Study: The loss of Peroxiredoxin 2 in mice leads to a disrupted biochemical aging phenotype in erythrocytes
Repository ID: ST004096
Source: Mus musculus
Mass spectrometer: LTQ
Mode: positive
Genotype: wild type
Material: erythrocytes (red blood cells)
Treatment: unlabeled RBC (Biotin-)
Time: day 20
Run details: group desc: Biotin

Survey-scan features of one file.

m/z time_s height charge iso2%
416.2 149 2.4e4 - -
410.4 149 1.5e4 - -
264.1 149 1.4e4 - -
300.1 149 5.5e4 - -
261.2 149 2.0e4 - -
201.0 150 5.9e4 - -
206.1 150 5.2e4 - -
184.1 150 3.4e4 - -
301.0 150 1.9e4 - -
283.1 150 1.7e4 - -
297.2 150 1.6e4 - -
313.1 150 1.5e4 - -
319.1 150 2.8e4 1 -
328.0 151 3.3e4 - -
160.1 151 2.3e4 - -
442.0 151 1.9e4 1 -
333.1 151 1.1e4 - -
410.9 151 2.8e4 - -
408.6 151 1.1e4 - -
288.1 151 1.1e4 - -
230.0 152 2.3e4 - -
194.1 152 3.0e4 - -
474.1 152 1.8e4 1 23
235.1 154 1.6e4 - -
227.2 154 4.2e4 - -
284.1 154 3.6e4 - -
228.1 154 3.1e4 - -
258.1 154 1.6e4 - -
275.1 154 1.2e4 - -
250.1 154 1.0e4 - -
214.0 155 4.8e4 - -
179.1 155 4.7e4 - -
219.1 155 3.0e4 - -
215.1 155 2.0e4 - -
257.0 155 2.0e4 - -
220.0 155 1.7e4 - -
267.1 155 1.1e4 - -
193.2 155 2.3e4 - -
410.1 155 1.7e4 - -
411.5 155 3.8e4 1 -
304.0 155 1.6e4 - -
409.1 155 1.2e4 - -
420.0 155 1.1e4 - -
261.2 156 7.5e4 1 -
337.8 156 6.4e4 1 -
584.8 156 3.4e4 1 26
299.2 156 3.3e4 - -
354.5 156 3.1e4 - -
421.1 156 2.1e4 - -
285.0 156 1.9e4 - -
445.9 156 1.9e4 - -
426.0 156 1.7e4 - -
440.1 156 1.5e4 - -
401.4 156 1.4e4 - -
272.1 156 1.3e4 - -
372.1 156 1.2e4 - -
308.1 156 1.2e4 - -
340.2 156 1.2e4 - -
221.1 156 1.2e4 - -
441.0 156 1.1e4 - -
311.2 156 1.1e4 - -
560.0 156 1.1e4 - -
299.9 156 8.2e4 1 -
336.0 156 7.1e4 - -
357.9 156 6.9e4 - -
355.9 156 3.3e4 - -
438.9 156 3.2e4 - -
229.1 156 3.0e4 - -
435.2 156 2.5e4 1 -
583.9 156 2.0e4 - -
302.9 156 1.9e4 - -
277.0 156 1.7e4 - -
363.2 156 1.7e4 - -
444.8 156 1.6e4 - -
389.0 156 1.6e4 - -
446.9 156 1.5e4 - -
380.1 156 1.4e4 - -
305.1 156 1.4e4 - -
365.2 156 1.3e4 - -
281.1 156 1.3e4 - -
443.9 156 1.2e4 - -
282.0 156 1.1e4 - -
351.0 156 1.1e4 - -
452.1 156 1.0e4 - -
374.1 157 4.0e4 - -
573.8 157 3.4e4 - -
558.1 157 2.5e4 - -
355.0 157 2.2e4 - -
559.0 157 1.7e4 - -
441.9 157 1.6e4 - -
373.3 157 1.3e4 - -
387.0 157 3.7e4 1 -
589.9 157 3.2e4 - -
600.8 157 2.5e4 1 -
607.9 157 2.3e4 - -
438.5 157 1.6e4 - -
758.9 157 1.4e4 1 -
287.0 157 1.3e4 - -
588.8 157 1.3e4 - -
577.2 157 1.1e4 - -
318.9 157 1.0e4 - -
606.0 157 7.2e4 1 -
640.7 157 7.0e4 1 -
591.0 157 6.6e4 1 21
622.9 157 5.5e4 1 -
244.1 157 4.9e4 - -
223.1 157 4.5e4 - -
216.0 157 3.8e4 - -
572.7 157 3.5e4 - -
568.9 157 3.3e4 1 14
382.5 157 2.5e4 - -
423.2 157 2.3e4 - -
406.3 157 2.2e4 - -
433.1 157 1.9e4 - -
313.9 157 1.9e4 - -
479.3 157 1.8e4 - -
330.0 157 1.5e4 - -
595.1 157 1.5e4 1 -
568.2 157 1.4e4 - -
412.8 157 1.3e4 - -
480.3 157 1.2e4 - -
455.1 157 1.1e4 - -
610.1 157 1.1e4 1 -
381.2 157 1.0e4 - -
408.7 157 1.0e4 - -
456.3 158 7.8e4 - -
367.0 158 7.5e4 - -
384.1 158 6.9e4 - -
245.0 158 6.2e4 - -
574.4 158 6.2e4 - -
422.1 158 3.5e4 - -
453.6 158 3.0e4 - -
313.0 158 2.8e4 - -
614.9 158 2.7e4 - -
774.7 158 2.6e4 - -
431.1 158 2.6e4 - -
315.1 158 1.9e4 - -
616.9 158 1.3e4 - -
333.9 158 1.1e4 - -
413.3 158 1.1e4 - -
399.3 158 1.1e4 - -
427.9 158 1.1e4 - -
254.1 158 1.1e4 - -
315.9 158 5.0e4 1 29
206.2 158 4.0e4 - -
640.1 158 3.6e4 - -
302.0 158 3.6e4 - -
243.2 158 1.9e4 - -
604.9 158 1.7e4 - -
437.5 158 1.5e4 - -
460.2 159 3.3e4 - -
410.1 159 1.6e4 - -
140.2 159 1.5e4 - -
250.1 159 1.1e4 - -
354.2 159 2.4e4 - -
191.1 160 3.6e4 - -
516.2 160 2.0e4 - -
269.2 160 1.3e4 - -
268.1 160 4.1e4 - -
255.2 160 1.2e4 - -
344.1 161 6.1e4 1 -
411.1 161 3.3e4 - -
404.2 161 2.6e4 1 -
162.1 161 2.3e4 - -
403.2 161 2.0e4 - -
101.2 161 1.6e4 - -
295.0 161 1.5e4 - -
363.2 161 2.0e4 - -
134.2 161 1.4e4 - -
402.4 161 1.4e4 - -
517.2 161 1.1e4 1 -
120.2 161 1.1e4 - -
164.0 162 4.2e4 - -
121.1 162 3.3e4 - -
258.0 162 3.3e4 - -
409.0 162 1.2e4 - -
341.2 162 1.1e4 - -
240.1 162 1.4e4 - -
283.1 162 1.1e4 - -
417.3 163 2.2e4 - -
209.1 163 4.0e4 - -
177.0 163 2.4e4 - -
299.1 163 1.6e4 - -
219.1 163 1.4e4 - -
409.6 163 1.7e4 - -
407.5 163 1.1e4 - -
224.0 164 3.5e4 - -
156.2 164 2.7e4 - -
286.1 164 2.5e4 - -
370.3 164 2.1e4 - -
296.1 164 1.9e4 - -
262.1 164 1.7e4 - -
478.0 164 1.7e4 - -
589.8 164 1.6e4 - -
308.1 164 1.5e4 - -
350.2 164 1.2e4 - -
367.7 164 5.3e4 - -
411.8 164 4.8e4 - -
367.0 164 4.4e4 - -
597.1 164 4.1e4 - -
379.9 164 3.7e4 1 -
333.8 164 3.5e4 - -
415.3 164 3.2e4 1 -
369.2 164 3.0e4 - -
500.1 164 2.8e4 1 -
347.9 164 2.7e4 - -
483.9 164 2.3e4 - -
125.2 164 2.0e4 - -
385.3 164 2.0e4 - -
384.1 164 1.9e4 - -
306.0 164 1.8e4 - -
356.1 164 1.5e4 - -
449.9 164 1.1e4 - -
521.2 164 1.0e4 - -
222.1 165 4.1e4 - -
315.0 165 2.9e4 - -
370.9 165 2.7e4 - -
404.0 165 2.7e4 - -
362.0 165 2.5e4 - -
849.3 165 2.3e4 - -
352.8 165 2.2e4 - -
285.1 165 2.2e4 - -
233.1 165 2.0e4 - -
351.2 165 1.7e4 - -
512.1 165 1.7e4 - -
851.5 165 1.7e4 - -
616.9 165 1.6e4 - -
383.5 165 1.2e4 - -
365.4 165 1.1e4 - -
386.7 165 1.1e4 - -
366.5 165 2.5e4 - -
273.1 165 2.1e4 - -
353.5 165 2.1e4 - -
497.9 165 2.0e4 - -
419.2 165 1.9e4 - -
369.9 165 1.5e4 - -
654.1 165 1.4e4 1 -
597.8 165 1.0e4 - -
330.8 166 1.6e4 - -
193.1 166 2.1e4 - -
410.0 166 1.8e4 - -
309.2 166 1.5e4 - -
329.3 166 1.4e4 - -
312.0 166 1.1e4 - -
310.1 166 1.0e4 - -
333.0 166 1.0e4 - -
328.2 167 1.5e4 - -
430.2 168 7.7e4 1 -
188.1 168 3.5e4 - -
411.0 168 2.7e4 - -
295.7 168 1.1e4 - -
257.1 168 1.4e4 - -
252.1 168 1.5e4 - -
144.1 168 1.4e4 - -
117.2 168 1.1e4 - -
270.1 169 1.9e4 - -
284.2 169 1.1e4 - -
340.2 169 4.2e4 - -
560.2 169 3.7e4 1 19
329.8 169 2.3e4 - -
318.2 169 1.1e4 - -
149.1 170 5.6e4 - -
339.2 170 2.3e4 - -
341.3 170 2.0e4 - -
500.1 170 1.4e4 - -
408.4 170 1.1e4 - -
410.7 170 3.0e4 - -
389.1 170 1.4e4 - -
393.2 170 1.4e4 - -
394.4 171 5.1e4 - -
387.5 171 1.0e4 - -
407.3 171 1.6e4 - -
230.1 172 1.4e4 - -
249.1 172 1.3e4 - -
190.1 172 2.8e4 - -
416.1 172 2.7e4 - -
162.1 172 2.4e4 - -
123.1 173 3.7e4 - -
212.1 173 3.0e4 - -
189.1 173 1.6e4 - -
253.1 173 1.1e4 - -
323.3 173 1.4e4 - -
236.1 173 1.3e4 - -
811.0 173 1.3e4 1 -
411.7 173 4.2e4 - -
121.1 173 3.9e4 - -
336.4 173 1.5e4 - -
312.2 173 1.1e4 - -
333.1 173 1.0e4 - -
194.1 174 3.6e4 - -
296.0 174 1.0e4 - -
417.3 175 3.0e4 - -
364.9 175 5.0e4 - -
134.2 175 1.7e4 - -
381.7 175 1.7e4 - -
409.2 175 1.4e4 - -
347.2 176 2.4e4 - -
364.2 176 1.6e4 - -
348.1 176 1.3e4 - -
415.3 176 2.1e4 - -
408.4 176 1.0e4 - -
383.4 176 1.6e4 - -
392.0 176 1.5e4 - -
389.8 176 1.4e4 - -
639.6 177 6.4e4 1 11
411.6 177 4.6e4 - -
148.2 177 3.7e4 - -
425.6 177 2.7e4 - -
277.2 177 2.3e4 - -
428.1 177 1.9e4 - -
389.0 177 1.6e4 - -
377.7 177 1.5e4 - -
307.1 177 1.4e4 - -
787.0 177 1.3e4 - -
536.0 177 1.1e4 - -
319.5 177 1.1e4 - -
589.7 177 1.0e4 - -
306.0 177 1.0e4 - -
486.0 177 5.3e4 - -
638.8 177 4.9e4 - -
303.6 177 2.9e4 - -
266.0 177 2.6e4 - -
412.7 177 2.5e4 1 -
376.9 177 2.4e4 - -
372.3 177 1.5e4 - -
356.1 177 1.2e4 - -
376.0 177 1.1e4 - -
387.9 177 1.1e4 - -
598.5 177 1.0e4 - -
304.0 178 3.2e4 - -
268.1 178 3.0e4 - -
318.2 178 1.2e4 - -
374.7 178 1.1e4 - -
260.2 178 6.2e4 1 -
275.1 178 1.2e4 - -
394.4 178 7.0e4 - -
215.1 179 2.8e4 - -
101.2 179 1.7e4 - -
214.1 179 7.6e4 - -
213.1 179 5.0e4 - -
219.1 179 4.2e4 - -
216.1 179 2.5e4 - -
232.1 179 2.4e4 - -
413.2 179 1.1e4 - -
298.2 179 1.0e4 - -
142.1 180 6.1e4 - -
143.1 180 3.1e4 - -
451.2 180 1.3e4 - -
287.1 180 1.2e4 - -
297.1 180 1.1e4 - -
460.3 181 1.6e4 1 -
280.1 181 3.9e4 1 -
160.2 181 2.2e4 - -
359.2 181 2.0e4 - -
113.2 181 1.5e4 - -
122.2 181 1.3e4 - -
410.9 182 3.7e4 - -
360.2 182 1.4e4 - -
274.0 182 1.1e4 - -
336.6 182 1.2e4 - -
222.1 183 1.7e4 - -
410.2 184 2.3e4 - -
303.4 184 1.3e4 - -
100.2 184 2.8e4 - -
121.1 185 3.4e4 - -
154.2 185 1.4e4 - -
346.2 185 1.9e4 - -
347.2 185 1.6e4 - -
329.3 185 1.6e4 - -
258.1 185 1.1e4 - -
416.2 186 2.2e4 - -
337.0 186 1.1e4 - -
321.2 186 1.4e4 - -
238.1 186 1.2e4 - -
303.2 186 1.1e4 - -
476.2 187 6.7e4 1 11
811.0 187 1.4e4 - -
490.2 187 7.3e4 1 -
295.1 187 1.2e4 - -
227.0 188 3.3e4 - -
209.1 188 3.1e4 - -
116.2 188 1.9e4 - -
504.3 188 1.1e4 - -
411.3 189 5.1e4 - -
226.1 189 1.7e4 - -
126.2 189 1.0e4 - -
327.2 190 1.3e4 - -
255.1 190 4.0e4 - -
277.0 190 3.2e4 - -
348.1 190 2.8e4 - -
248.1 190 2.3e4 - -
632.7 190 2.1e4 - -
285.0 190 1.5e4 - -
462.1 190 1.3e4 1 -
319.1 190 1.2e4 - -
361.3 190 1.1e4 - -
471.7 190 1.0e4 - -
448.5 191 4.5e4 - -
359.2 191 3.1e4 - -
262.1 191 2.5e4 - -
